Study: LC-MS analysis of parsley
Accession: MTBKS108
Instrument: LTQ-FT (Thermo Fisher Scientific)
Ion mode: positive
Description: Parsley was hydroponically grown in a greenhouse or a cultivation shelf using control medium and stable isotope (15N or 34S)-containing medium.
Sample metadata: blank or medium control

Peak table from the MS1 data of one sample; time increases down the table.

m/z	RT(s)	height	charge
691.0868	2520	8.7e3	-
552.8728	2520	8.2e3	-
789.8044	2520	5.8e3	-
691.1014	2522	8.9e3	-
614.3121	2524	1.1e4	-
552.8826	2524	9.5e3	-
502.6211	2524	6.2e3	-
614.3360	2529	7.2e3	-
691.1260	2529	6.9e3	-
552.9035	2529	6.4e3	-
789.7788	2534	8.4e3	-
520.4641	2534	5.8e3	-
483.0727	2534	5.3e3	-
324.2068	2536	1.2e4	-
502.6155	2538	5.3e3	-
614.2854	2541	1.0e4	-
552.8589	2541	8.5e3	-
502.6018	2541	5.8e3	-
614.2937	2543	9.7e3	-
614.3201	2547	1.2e4	-
552.8909	2547	1.0e4	-
552.9028	2552	7.8e3	-
608.3849	2559	1.2e4	1
324.2068	2561	1.3e4	-
614.3380	2561	1.2e4	-
552.9101	2561	1.0e4	-
502.6475	2561	7.0e3	-
394.9380	2561	5.4e3	-
614.3311	2567	6.8e3	-
354.3365	2567	6.0e3	-
330.3364	2567	5.3e3	1
614.3080	2570	1.1e4	-
552.8781	2570	9.6e3	-
502.6167	2570	6.6e3	-
789.8192	2570	5.8e3	-
394.9172	2572	5.3e3	-
552.8706	2574	8.0e3	-
614.2878	2576	5.5e3	-
391.2840	2578	7.6e3	-
691.0956	2583	9.5e3	-
